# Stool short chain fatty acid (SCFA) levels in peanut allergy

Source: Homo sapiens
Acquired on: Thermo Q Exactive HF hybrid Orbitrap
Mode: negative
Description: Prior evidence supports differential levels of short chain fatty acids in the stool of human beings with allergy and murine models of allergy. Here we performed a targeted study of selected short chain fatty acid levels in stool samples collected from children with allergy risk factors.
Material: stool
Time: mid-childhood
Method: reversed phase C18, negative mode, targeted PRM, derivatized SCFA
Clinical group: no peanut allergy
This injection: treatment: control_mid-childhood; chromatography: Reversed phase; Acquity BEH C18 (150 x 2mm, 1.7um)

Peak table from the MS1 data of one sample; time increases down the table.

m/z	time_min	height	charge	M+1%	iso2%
249.030	6.64	5.8e3	-	-	-
241.914	6.64	5.3e3	-	-	-
280.094	6.64	4.4e3	-	-	-
384.082	6.65	5.8e3	-	-	-
379.090	6.65	4.4e3	-	-	-
227.038	6.65	4.4e3	-	-	-
171.831	6.65	4.2e3	-	-	-
309.964	6.67	6.9e3	-	-	-
287.913	6.67	4.1e3	-	-	-
332.933	6.67	4.0e3	-	-	-
200.940	6.67	3.7e3	-	-	-
157.872	6.68	9.0e3	-	-	-
299.115	6.68	8.9e3	-	-	-
211.046	6.68	5.5e3	-	-	-
380.108	6.68	5.4e3	-	-	-
302.079	6.68	4.9e3	-	-	-
327.860	6.68	4.0e3	-	-	-
252.099	6.68	3.8e3	-	-	-
196.947	6.68	1.4e4	-	-	-
283.954	6.68	4.4e3	-	-	-
266.115	6.69	9.0e3	-	-	-
249.030	6.69	6.0e3	-	-	-
207.919	6.69	5.2e3	-	-	-
237.908	6.69	4.0e3	-	-	-
402.117	6.69	6.8e3	-	-	-
365.890	6.70	4.9e3	-	-	-
356.888	6.70	3.9e3	-	-	-
235.990	6.71	8.8e3	-	-	-
422.208	6.71	1.8e4	1	21	37
449.227	6.71	1.4e4	-	-	-
499.217	6.71	1.2e4	-	-	-
385.224	6.71	4.3e3	-	-	-
368.890	6.71	1.1e4	-	-	-
385.939	6.72	7.1e3	-	-	-
243.124	6.72	6.6e3	-	-	-
227.038	6.72	4.2e3	-	-	-
172.929	6.72	4.1e3	-	-	-
255.882	6.72	4.0e3	-	-	-
327.860	6.72	3.8e3	-	-	-
314.874	6.72	3.7e3	-	-	-
390.902	6.72	3.9e3	-	-	-
382.087	6.73	5.7e3	-	-	-
238.047	6.74	1.0e4	-	-	-
208.961	6.74	4.4e3	-	-	-
197.081	6.74	3.9e3	-	-	-
174.996	6.75	7.5e3	-	-	-
181.016	6.75	5.4e3	-	-	-
478.150	6.75	6.1e3	-	-	-
154.898	6.76	4.7e3	-	-	-
287.913	6.76	3.8e3	-	-	-
169.833	6.77	8.8e3	-	-	-
154.014	6.77	6.4e3	-	-	-
293.134	6.77	4.2e3	-	-	-
248.891	6.77	6.5e3	-	-	-
292.058	6.77	6.4e3	-	-	-
171.831	6.77	5.8e3	-	-	-
207.919	6.77	4.6e3	-	-	-
201.113	6.77	4.1e3	-	-	-
433.837	6.77	4.0e3	-	-	-
303.932	6.77	3.9e3	-	-	-
154.973	6.78	2.5e4	-	-	-
406.124	6.78	1.4e4	-	-	-
209.079	6.78	1.1e4	-	-	-
324.084	6.78	9.1e3	-	-	-
249.030	6.78	6.9e3	-	-	-
166.926	6.78	6.2e3	-	-	-
226.070	6.78	4.5e3	-	-	-
356.888	6.78	4.1e3	-	-	-
159.869	6.78	3.8e3	-	-	-
396.122	6.78	8.2e3	-	-	-
271.119	6.78	4.6e3	-	-	-
189.921	6.79	5.9e3	-	-	-
164.035	6.79	4.4e3	-	-	-
379.922	6.79	4.3e3	-	-	-
196.947	6.79	1.4e4	-	-	-
319.105	6.79	1.1e4	-	-	-
320.891	6.79	6.7e3	-	-	-
471.203	6.79	5.7e3	-	-	-
387.115	6.79	4.5e3	-	-	-
286.970	6.79	4.4e3	-	-	-
282.129	6.80	1.3e4	-	-	-
363.870	6.80	6.2e3	-	-	-
258.039	6.80	5.8e3	-	-	-
198.966	6.80	4.9e3	-	-	-
280.899	6.80	4.5e3	-	-	-
227.038	6.80	3.9e3	-	-	-
255.822	6.80	3.7e3	-	-	-
231.088	6.80	4.4e3	-	-	-
244.960	6.80	3.9e3	-	-	-
318.952	6.81	3.7e3	-	-	-
340.887	6.81	3.9e3	-	-	-
364.878	6.81	3.9e3	-	-	-
447.200	6.82	6.3e3	-	-	-
249.032	6.82	4.8e3	-	-	-
269.103	6.82	3.9e3	-	-	-
471.114	6.82	4.9e3	-	-	-
226.901	6.82	4.2e3	-	-	-
418.147	6.83	4.1e3	-	-	-
357.121	6.83	1.2e4	-	-	-
171.102	6.83	5.5e3	-	-	-
350.080	6.83	4.4e3	-	-	-
438.874	6.83	4.0e3	-	-	-
167.034	6.83	3.8e3	-	-	-
330.900	6.84	1.1e4	-	-	-
366.056	6.84	6.0e3	-	-	-
279.024	6.84	5.5e3	-	-	-
207.918	6.84	4.6e3	-	-	-
165.030	6.84	9.7e3	-	-	-
257.909	6.84	8.2e3	-	-	-
436.878	6.84	6.4e3	-	-	-
302.948	6.84	5.1e3	-	-	-
166.014	6.84	4.6e3	-	-	-
319.888	6.84	4.5e3	-	-	-
343.123	6.84	4.3e3	-	-	-
212.098	6.85	2.5e4	-	-	-
235.992	6.85	8.1e3	-	-	-
174.998	6.85	6.4e3	-	-	-
207.976	6.85	3.9e3	-	-	-
213.161	6.86	2.5e4	-	-	-
165.019	6.86	1.9e4	-	-	-
252.063	6.86	2.3e4	-	-	-
442.895	6.86	1.1e4	-	-	-
279.110	6.86	6.5e3	-	-	-
334.141	6.86	4.7e3	-	-	-
196.946	6.87	1.5e4	-	-	-
311.169	6.87	8.4e3	-	-	-
185.006	6.87	6.8e3	-	-	-
367.213	6.87	6.5e3	-	-	-
450.189	6.87	6.3e3	-	-	-
274.045	6.87	5.2e3	-	-	-
167.071	6.87	4.3e3	-	-	-
155.931	6.87	4.1e3	-	-	-
228.994	6.87	4.0e3	-	-	-
259.934	6.87	1.7e4	-	-	-
351.901	6.87	7.2e3	-	-	-
413.219	6.87	6.2e3	-	-	-
230.900	6.87	5.9e3	-	-	-
228.903	6.88	1.0e4	-	-	-
235.990	6.88	1.0e4	-	-	-
401.926	6.88	9.8e3	-	-	-
221.903	6.88	9.6e3	-	-	-
246.965	6.88	9.5e3	-	-	-
327.202	6.89	2.5e4	-	-	-
325.087	6.89	1.1e4	-	-	-
174.996	6.89	9.4e3	-	-	-
185.081	6.89	8.9e3	-	-	-
337.969	6.90	1.4e4	-	-	-
349.995	6.91	1.2e4	-	-	-
289.120	6.92	2.2e4	-	-	-
277.097	6.92	2.1e4	-	-	-
415.986	6.92	1.9e4	-	-	-
258.103	6.92	1.7e4	-	-	-
323.030	6.92	1.7e4	-	-	-
241.054	6.92	2.5e4	-	-	-
403.879	6.92	1.8e4	-	-	-
317.951	6.92	1.5e4	-	-	-
408.009	6.92	1.5e4	-	-	-
150.982	6.92	1.0e4	-	-	-
313.029	6.93	1.7e4	-	-	-
200.933	6.93	1.7e4	-	-	-
196.947	6.93	1.7e4	-	-	-
354.032	6.93	1.5e4	-	-	-
226.918	6.93	1.4e4	-	-	-
307.891	6.93	1.4e4	-	-	-
308.917	6.93	1.3e4	-	-	-
383.017	6.93	1.2e4	-	-	-
178.025	6.93	1.2e4	-	-	-
169.091	6.93	1.8e4	-	-	-
188.933	6.93	1.5e4	-	-	-
440.114	6.94	2.6e4	-	-	-
342.131	6.94	2.6e4	-	-	-
388.012	6.94	2.3e4	-	-	-
176.960	6.94	1.6e4	-	-	-
322.905	6.94	1.4e4	-	-	-
159.102	6.94	8.3e3	-	-	-
275.094	6.94	1.7e4	-	-	-
211.080	6.94	1.1e4	-	-	-
211.092	6.95	2.5e4	-	-	-
314.993	6.95	1.8e4	-	-	-
343.867	6.95	1.5e4	-	-	-
477.097	6.95	1.1e4	-	-	-
273.919	6.95	1.1e4	-	-	-
240.929	6.96	2.3e4	-	-	-
234.761	6.96	2.2e4	-	-	-
325.901	6.96	1.5e4	-	-	-
199.058	6.96	2.0e4	-	-	-
338.136	6.96	2.0e4	-	-	-
154.918	6.96	1.8e4	-	-	-
442.894	6.96	1.1e4	-	-	-
298.105	6.96	2.1e4	-	-	-
307.970	6.96	1.6e4	-	-	-
257.919	6.96	1.5e4	-	-	-
234.912	6.96	1.5e4	-	-	-
246.965	6.96	1.1e4	-	-	-
187.888	6.96	6.9e3	-	-	-
165.066	6.97	2.2e4	-	-	-
306.041	6.97	1.9e4	-	-	-
203.218	6.97	1.6e4	-	-	-
188.907	6.97	9.6e3	-	-	-
181.917	6.97	6.2e3	-	-	-
